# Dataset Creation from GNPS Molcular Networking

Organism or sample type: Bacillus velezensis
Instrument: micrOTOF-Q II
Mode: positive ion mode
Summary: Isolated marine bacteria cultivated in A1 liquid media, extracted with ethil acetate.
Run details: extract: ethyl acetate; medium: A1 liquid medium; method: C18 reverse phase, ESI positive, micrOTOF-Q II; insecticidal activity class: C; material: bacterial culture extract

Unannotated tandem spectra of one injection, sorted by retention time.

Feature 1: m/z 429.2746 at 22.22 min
strong (>30%): 369.241
medium (5-30%): 102.048 105.063 132.943 351.240 352.214 370.237 411.248 427.245 427.321

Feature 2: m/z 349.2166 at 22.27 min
strong (>30%): 91.049 105.034 117.063
medium (5-30%): 95.074 103.025 133.079 146.062 277.261 292.239 307.190

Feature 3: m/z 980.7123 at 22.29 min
strong (>30%): 418.152 565.341 566.351 980.701
medium (5-30%): 102.058 144.063 302.101 384.256 419.149 587.316

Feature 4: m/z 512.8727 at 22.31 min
strong (>30%): 105.066 107.086 277.168 293.229 311.199 325.210 443.296 451.090 461.307 479.306

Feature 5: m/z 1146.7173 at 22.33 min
strong (>30%): 384.273 565.347 566.351 587.328
medium (5-30%): 102.053 356.279 385.278 567.351 588.335
weak (<5%): 357.282

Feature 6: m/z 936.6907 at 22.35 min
strong (>30%): 319.204 356.274 374.243 384.262 543.156 565.353 566.348 587.307 588.322 880.186

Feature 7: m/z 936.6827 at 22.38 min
strong (>30%): 345.216 365.174 385.286 442.276 565.357 566.373 567.342 587.329 588.350 884.616

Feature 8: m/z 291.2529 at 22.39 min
strong (>30%): 91.049 105.082 106.067 107.091 120.074 129.067 133.961 151.095 275.229 276.098

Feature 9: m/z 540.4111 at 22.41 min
strong (>30%): 93.061 107.071 119.082 292.045 380.317 523.378 524.367 525.379 537.293 540.404

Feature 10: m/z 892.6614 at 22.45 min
strong (>30%): 272.249 384.256 392.178 445.324 467.227 489.366 511.284 876.538 877.918 878.638

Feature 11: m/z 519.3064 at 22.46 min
strong (>30%): 519.305
medium (5-30%): 288.081
weak (<5%): 270.084 279.226 330.126 349.206 365.210 404.137 459.278 517.291

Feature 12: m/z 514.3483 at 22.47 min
strong (>30%): 95.079 97.062 105.070 107.080 119.083 337.214 339.228 443.292 461.303 479.312

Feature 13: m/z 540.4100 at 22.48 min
strong (>30%): 157.126 407.215 523.392 538.315
medium (5-30%): 115.079 117.085 270.035 368.253 408.227 524.386

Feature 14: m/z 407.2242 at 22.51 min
strong (>30%): 91.050 109.065 117.069 129.071 251.055 272.165 276.202 338.169 371.240 389.220

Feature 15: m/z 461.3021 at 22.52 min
strong (>30%): 105.069 107.083 129.069 349.220 350.222 367.225 459.309
medium (5-30%): 91.052 331.201 443.291

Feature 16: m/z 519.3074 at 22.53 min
strong (>30%): 519.307
medium (5-30%): 270.070
weak (<5%): 117.069 288.086 300.080 330.140 381.207 395.232 404.163 503.306

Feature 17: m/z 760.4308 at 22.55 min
strong (>30%): 445.310 446.306 463.320
medium (5-30%): 101.020 105.069 107.088 119.084 307.242 309.177 464.318

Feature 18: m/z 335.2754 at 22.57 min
strong (>30%): 101.007 101.054 119.082 130.039 133.098 155.079 156.141 268.995 301.227 305.098

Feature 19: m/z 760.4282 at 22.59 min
strong (>30%): 105.068 445.306 446.314 463.319
medium (5-30%): 107.086 119.082 121.096 145.097 307.241 464.324

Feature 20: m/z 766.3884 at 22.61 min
strong (>30%): 303.068 766.384
medium (5-30%): 304.071 395.266 441.309 485.311 519.307
weak (<5%): 133.101 443.342 486.299

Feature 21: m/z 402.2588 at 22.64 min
strong (>30%): 91.050 105.069 117.067 349.218 367.226
medium (5-30%): 107.049 119.069 128.062 129.068 368.230

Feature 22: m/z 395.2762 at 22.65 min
strong (>30%): 395.273
medium (5-30%): 133.093 293.206 294.202 393.295
weak (<5%): 99.058 147.027 270.023 290.181 291.218

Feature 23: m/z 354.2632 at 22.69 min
strong (>30%): 335.273 336.280 338.299
medium (5-30%): 102.049 125.130 128.060 141.066 293.206 310.313 324.322

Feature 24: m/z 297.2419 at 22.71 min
strong (>30%): 91.045 95.081 97.063 111.121 121.092 123.113 135.118 135.964 244.195 263.244

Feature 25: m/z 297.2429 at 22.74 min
strong (>30%): 95.079 297.241
medium (5-30%): 91.052 98.989 99.076 110.100 117.064 122.063 279.224 295.183

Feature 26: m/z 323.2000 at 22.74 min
strong (>30%): 95.092 103.039 107.053 115.088 117.079 119.072 128.063 144.082 307.232 321.250

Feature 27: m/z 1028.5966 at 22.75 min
strong (>30%): 1028.585
medium (5-30%): 310.207 362.139 423.280 495.272 519.310 535.333 557.299 719.372 750.458

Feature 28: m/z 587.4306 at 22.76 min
strong (>30%): 317.211 585.309
medium (5-30%): 292.055 295.218 313.196 353.209 367.233 445.283 570.351 571.359

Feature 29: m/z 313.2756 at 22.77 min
strong (>30%): 297.235
medium (5-30%): 93.074 94.066 98.979 161.132 267.189 270.243 277.063 277.201 296.231

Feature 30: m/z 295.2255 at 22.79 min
strong (>30%): 91.047 97.099 105.067 109.087 111.077 123.114 136.104 137.165 261.218 279.224

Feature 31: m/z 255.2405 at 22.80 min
strong (>30%): 95.083 97.064 107.081 109.095 111.109 121.105
medium (5-30%): 93.064 94.070 101.053 135.115

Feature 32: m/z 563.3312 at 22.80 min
strong (>30%): 102.053 295.223 354.258 356.275 384.271
medium (5-30%): 123.038 293.110 293.210 382.271 561.335

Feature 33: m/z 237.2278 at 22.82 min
strong (>30%): 91.049 95.080 110.067 121.098 126.027 128.138 135.071
medium (5-30%): 96.075 204.202

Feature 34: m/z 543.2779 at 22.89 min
strong (>30%): 407.214 543.283
medium (5-30%): 107.083 292.054 367.223 408.221 409.241 540.293 540.426 541.307

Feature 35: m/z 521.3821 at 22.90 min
strong (>30%): 519.306
medium (5-30%): 270.075 288.087 395.228 412.278 430.292
weak (<5%): 405.146

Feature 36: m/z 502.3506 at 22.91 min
strong (>30%): 91.051 95.106 105.063 107.083 119.087 313.217 349.225 351.226 369.229 430.295

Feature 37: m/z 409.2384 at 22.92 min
strong (>30%): 409.235
medium (5-30%): 105.061 117.070 407.219
weak (<5%): 121.066 303.179 327.274 355.258 373.264 390.281

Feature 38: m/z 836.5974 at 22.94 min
strong (>30%): 411.297 569.285 821.562 836.592
medium (5-30%): 303.066 407.079 437.315 441.235 526.334 820.594

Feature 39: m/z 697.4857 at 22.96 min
strong (>30%): 424.289 662.313 695.428
medium (5-30%): 109.099 295.210 316.127 429.188 564.321 580.300 661.371

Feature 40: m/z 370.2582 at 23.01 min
strong (>30%): 324.324
medium (5-30%): 91.051 95.080 105.067 312.291 325.323 328.306

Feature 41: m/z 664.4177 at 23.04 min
strong (>30%): 136.075 281.149 384.273
medium (5-30%): 102.052 282.150 356.280 385.279 547.331
weak (<5%): 119.047

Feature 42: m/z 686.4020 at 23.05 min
strong (>30%): 686.394
medium (5-30%): 424.265 587.324
weak (<5%): 283.155 375.113 378.255 406.264 425.280 426.267 500.404

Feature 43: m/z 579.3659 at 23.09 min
strong (>30%): 102.051 370.295 398.289
medium (5-30%): 268.265 286.270 293.114 293.210 371.302 399.290 400.293

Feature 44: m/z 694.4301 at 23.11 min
strong (>30%): 311.161
medium (5-30%): 152.077 312.160 384.270 385.270 563.328 564.336 691.368 692.397
weak (<5%): 102.055

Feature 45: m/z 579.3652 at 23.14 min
strong (>30%): 102.052 268.262 370.295 398.289
medium (5-30%): 136.074 269.266 293.111 371.298 380.278 399.291

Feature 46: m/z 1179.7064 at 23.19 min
strong (>30%): 601.344 602.345
medium (5-30%): 398.288 579.361 580.365 603.349
weak (<5%): 1179.700

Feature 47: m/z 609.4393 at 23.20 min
strong (>30%): 105.069 133.080 309.188 353.208 398.282 592.370 607.366
medium (5-30%): 95.084 285.241 316.122

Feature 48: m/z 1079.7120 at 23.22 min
strong (>30%): 370.269 398.289 501.349 503.312 579.360 580.358 601.344
medium (5-30%): 268.254 342.262 581.397

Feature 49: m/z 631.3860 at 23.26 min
strong (>30%): 105.067
medium (5-30%): 130.040 309.199 311.207 315.191 324.237 353.212 397.249 465.295 629.450

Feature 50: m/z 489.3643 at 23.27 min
strong (>30%): 422.221 489.367
medium (5-30%): 93.070 250.125 349.219 381.203 412.251 423.222 434.225 435.324

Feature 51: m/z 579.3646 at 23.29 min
strong (>30%): 102.053 268.262 370.293 398.289
medium (5-30%): 136.076 269.265 293.114 371.297 380.277 399.291

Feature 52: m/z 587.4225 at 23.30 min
strong (>30%): 105.067
medium (5-30%): 283.173 309.188 311.303 312.299 373.203 461.375 463.289 547.339 570.364

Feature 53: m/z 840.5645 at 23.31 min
strong (>30%): 107.078 277.201 286.178 288.127 295.155 383.216 601.338 712.482 824.506 825.544

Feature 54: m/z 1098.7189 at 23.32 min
strong (>30%): 398.285 519.302 579.365 580.367 601.344
medium (5-30%): 102.057 268.259 370.295 520.177 520.322

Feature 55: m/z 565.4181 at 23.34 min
strong (>30%): 105.069 563.313
medium (5-30%): 95.082 106.075 109.097 117.083 353.206 355.316 384.271 547.348

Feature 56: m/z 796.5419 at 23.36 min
strong (>30%): 796.538
medium (5-30%): 119.080 277.212 309.187 353.246 410.282 441.289 553.274 779.525 780.519

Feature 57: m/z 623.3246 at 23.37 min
strong (>30%): 309.208 519.304 621.396 623.320
medium (5-30%): 109.096 338.262 353.270 398.284 399.291 620.315

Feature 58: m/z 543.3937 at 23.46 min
strong (>30%): 105.070
medium (5-30%): 95.081 109.106 111.110 133.084 265.156 313.212 331.242 407.215 409.230

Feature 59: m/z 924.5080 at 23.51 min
strong (>30%): 295.162 296.165 407.211 409.226 542.171 645.415 663.435 664.448 679.450 909.484

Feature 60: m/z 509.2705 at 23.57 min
strong (>30%): 391.222 407.220
medium (5-30%): 392.225 408.224
weak (<5%): 95.083 121.100 381.217 409.223

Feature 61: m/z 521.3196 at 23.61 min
strong (>30%): 105.069 519.305
medium (5-30%): 270.072 288.086 395.212
weak (<5%): 103.051 106.075

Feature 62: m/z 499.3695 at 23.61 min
strong (>30%): 105.070 106.071 497.286
medium (5-30%): 91.050 95.082 119.086 121.067 131.086 339.238 445.316

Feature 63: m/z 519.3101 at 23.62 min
strong (>30%): 105.068 519.305
medium (5-30%): 288.085
weak (<5%): 103.052 106.066 270.064 300.088 395.224 404.134 517.286

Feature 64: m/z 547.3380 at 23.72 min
strong (>30%): 137.069 292.049 356.269 371.171 384.270 385.270 426.286 437.278 511.398 533.352

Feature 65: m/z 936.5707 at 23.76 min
strong (>30%): 105.060 295.158 297.192 332.287 374.216 407.208 419.224 444.334 561.253 920.367

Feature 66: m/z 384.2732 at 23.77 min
strong (>30%): 119.054 349.206 365.199 366.208
medium (5-30%): 107.041 142.090 154.073 313.130 365.313 382.394

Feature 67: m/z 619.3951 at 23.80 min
strong (>30%): 619.392
medium (5-30%): 102.052 384.272 513.348 603.405 604.407
weak (<5%): 101.057 277.215 491.285 514.351

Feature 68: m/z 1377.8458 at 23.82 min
strong (>30%): 700.413 701.416
medium (5-30%): 702.418
weak (<5%): 1377.839

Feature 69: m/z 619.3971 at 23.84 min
strong (>30%): 619.393
medium (5-30%): 102.051 513.347 603.409
weak (<5%): 136.074 356.275 384.268 514.352 602.375 604.414

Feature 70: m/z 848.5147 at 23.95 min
strong (>30%): 105.068 106.073 832.488
medium (5-30%): 359.721 365.214 394.322 450.171 512.132 735.357 833.695

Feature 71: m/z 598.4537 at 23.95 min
strong (>30%): 581.418 598.447
medium (5-30%): 115.075 147.101 158.122 309.209 331.243 343.181 367.270 582.417

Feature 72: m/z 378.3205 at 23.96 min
strong (>30%): 132.093 145.120
medium (5-30%): 96.083 106.082 254.153 271.175 283.212 320.079 332.270 358.203

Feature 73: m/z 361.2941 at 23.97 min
strong (>30%): 105.030
medium (5-30%): 92.056 106.032 121.086 132.081 139.074 164.079 259.206 308.188 343.277

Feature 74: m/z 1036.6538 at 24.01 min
strong (>30%): 441.265 1036.661
medium (5-30%): 328.179 352.208 370.225 395.280 465.296 467.301 483.300 685.447

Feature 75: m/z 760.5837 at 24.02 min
strong (>30%): 105.065 725.540 726.533 743.429
medium (5-30%): 106.066 342.263 373.207 744.456 744.556 745.443

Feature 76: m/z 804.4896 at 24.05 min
strong (>30%): 105.069 788.460 804.488
medium (5-30%): 106.072 133.093 373.217 442.271 684.402 685.395 787.467

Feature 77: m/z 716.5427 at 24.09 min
strong (>30%): 101.056 681.514 682.512
medium (5-30%): 105.064 398.301 595.341 699.435 700.399 701.518 714.461

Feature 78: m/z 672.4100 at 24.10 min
strong (>30%): 105.069 551.322 655.366 656.355 672.416
medium (5-30%): 384.290 423.202 552.296 632.287 637.469

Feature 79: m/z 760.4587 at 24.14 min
strong (>30%): 105.068 760.456
medium (5-30%): 121.067 373.213 445.284 463.311 639.371 640.355 743.433 744.433

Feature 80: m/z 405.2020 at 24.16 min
strong (>30%): 93.065 95.080 105.068 115.054 117.067 333.211 351.225 353.243 369.242 370.245

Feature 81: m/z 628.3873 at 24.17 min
strong (>30%): 105.064 117.064 130.037 507.300 611.346 628.380
medium (5-30%): 121.061 313.165 508.294 626.353

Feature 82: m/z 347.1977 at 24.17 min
strong (>30%): 311.260 312.259
medium (5-30%): 106.071 109.094 111.062 122.972 129.060 143.074 247.095 273.102

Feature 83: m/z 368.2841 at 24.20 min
strong (>30%): 102.052 103.051 105.070 121.058 269.218 299.155 325.168 349.205 350.190 366.142

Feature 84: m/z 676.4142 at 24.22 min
strong (>30%): 295.164 384.275 498.341
medium (5-30%): 102.051 136.078 293.140 296.160 499.323 547.334 661.404

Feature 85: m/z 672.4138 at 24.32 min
strong (>30%): 105.068 551.324 655.374 656.394 670.407 672.407
medium (5-30%): 373.211 394.247 421.227 552.320

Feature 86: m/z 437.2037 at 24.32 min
strong (>30%): 95.085 105.073 119.081 121.099 285.244 298.151 383.236 401.316 421.297 435.297

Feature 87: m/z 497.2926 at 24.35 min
strong (>30%): 105.068 130.046 339.223 445.303 495.339
medium (5-30%): 107.084 271.153 293.215 331.212 446.319

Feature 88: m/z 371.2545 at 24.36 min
strong (>30%): 91.052 105.071 109.091 113.057 310.277 324.325 335.247 353.237 369.386
medium (5-30%): 325.245

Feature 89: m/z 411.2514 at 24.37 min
strong (>30%): 411.249
medium (5-30%): 409.273
weak (<5%): 93.063 105.066 107.052 112.011 149.063 211.827 375.288 393.238

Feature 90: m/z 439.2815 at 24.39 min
strong (>30%): 105.065 324.078 336.289 437.279 439.278
medium (5-30%): 109.097 298.239 309.144 387.244 402.110

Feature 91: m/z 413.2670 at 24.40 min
strong (>30%): 411.254
medium (5-30%): 105.064 117.067 119.087 123.041 394.311
weak (<5%): 126.087 235.084 265.250 269.187

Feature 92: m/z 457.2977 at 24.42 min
strong (>30%): 285.242 413.265 439.282 455.317
medium (5-30%): 91.047 95.080 103.054 129.073 414.270 440.280

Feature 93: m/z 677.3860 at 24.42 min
strong (>30%): 281.147 295.160 296.147 384.272 398.290
medium (5-30%): 102.052 136.075 282.150 661.408 677.379

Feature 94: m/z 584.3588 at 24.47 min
strong (>30%): 105.067 359.200 463.267 464.278 581.426
medium (5-30%): 269.154 325.209 373.215 443.282 582.444

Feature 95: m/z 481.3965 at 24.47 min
strong (>30%): 105.071 461.294 463.385 479.289
medium (5-30%): 95.080 107.085 109.095 121.096 129.069 464.386

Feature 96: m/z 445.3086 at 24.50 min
strong (>30%): 340.289 445.308
medium (5-30%): 105.074 107.080 267.193 312.292 315.197 319.231 331.244 409.306

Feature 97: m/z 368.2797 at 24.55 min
strong (>30%): 91.048 102.049 297.137
medium (5-30%): 105.078 116.062 271.182 293.241 316.214 366.141 366.274

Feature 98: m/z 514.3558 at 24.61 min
strong (>30%): 95.081 105.067 107.081 121.099 339.230 443.293 461.303 479.326
medium (5-30%): 91.050 307.198

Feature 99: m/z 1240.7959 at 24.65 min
strong (>30%): 295.164 692.445 693.447
medium (5-30%): 136.074 296.166 398.287 399.288 561.351 694.451
weak (<5%): 549.347

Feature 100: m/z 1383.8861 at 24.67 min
strong (>30%): 295.164 398.288 692.446
medium (5-30%): 136.076 296.167 399.290 561.350 693.447 694.458 1383.883

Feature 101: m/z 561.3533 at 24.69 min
strong (>30%): 105.081 107.090 121.096 130.033 271.219 326.158 367.242 430.337 435.272 458.242

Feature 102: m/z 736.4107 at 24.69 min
strong (>30%): 339.128 736.404
medium (5-30%): 130.035 295.167 299.256 351.097 379.093 450.161 452.277 453.278

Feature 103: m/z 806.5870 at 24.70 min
strong (>30%): 790.553 806.575
medium (5-30%): 295.197 411.247 423.300 471.075 533.250 571.345 774.438 795.380

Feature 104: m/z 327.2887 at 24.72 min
strong (>30%): 327.290
medium (5-30%): 75.946 91.048 97.055 268.159 275.177 282.330 293.062 294.243 311.246

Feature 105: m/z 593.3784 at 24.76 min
strong (>30%): 384.299 412.310 413.302 591.364
medium (5-30%): 101.000 282.271 368.274 369.288 385.316 440.285

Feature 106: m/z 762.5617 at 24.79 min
strong (>30%): 762.552
medium (5-30%): 291.202 445.303 725.369 745.522 746.527
weak (<5%): 119.084 329.220 441.299 760.595

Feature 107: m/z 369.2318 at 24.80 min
strong (>30%): 93.069 99.024 105.069 145.067 243.156 294.955 324.326 351.219 353.235 367.265

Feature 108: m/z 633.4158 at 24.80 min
strong (>30%): 102.057 119.082 130.037 341.218 356.221 369.265 470.314 587.057 630.371 631.315

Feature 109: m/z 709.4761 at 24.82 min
strong (>30%): 295.163
medium (5-30%): 102.052 136.075 296.167 398.288 561.349 562.354 692.442
weak (<5%): 399.294 693.442

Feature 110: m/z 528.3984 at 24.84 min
strong (>30%): 100.073 273.148 290.174 337.213 355.199 384.302 401.330 500.400 510.373 528.398

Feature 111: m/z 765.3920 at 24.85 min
strong (>30%): 762.565 765.383
medium (5-30%): 303.038 381.269 468.262 577.513 745.535 746.521 747.524 763.557

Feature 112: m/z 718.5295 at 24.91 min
strong (>30%): 718.525
medium (5-30%): 301.142 439.286 503.307 602.353 701.497 702.497 703.503 715.438 716.419

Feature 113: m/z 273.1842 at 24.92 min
strong (>30%): 255.177 273.186
medium (5-30%): 105.064 115.055 129.070 256.173
weak (<5%): 109.096 142.073 155.080 158.129

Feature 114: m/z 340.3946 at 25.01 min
strong (>30%): 340.390
medium (5-30%): 301.138
weak (<5%): 293.214 324.350

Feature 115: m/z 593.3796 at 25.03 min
strong (>30%): 102.053 282.278 384.308 412.302
medium (5-30%): 136.077 283.277 293.111 385.311 394.295 413.306

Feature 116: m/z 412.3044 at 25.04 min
strong (>30%): 95.084 97.094 102.056 107.071 121.061 270.108 271.150 352.354 385.029 410.278

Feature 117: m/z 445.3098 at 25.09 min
strong (>30%): 445.303
medium (5-30%): 91.052 105.067 107.084 119.085 279.208 294.222 340.275 349.209 399.295

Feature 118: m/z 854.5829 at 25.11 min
strong (>30%): 292.211 375.175 407.212 503.308 504.312 838.567 854.574
medium (5-30%): 145.101 375.075 438.285
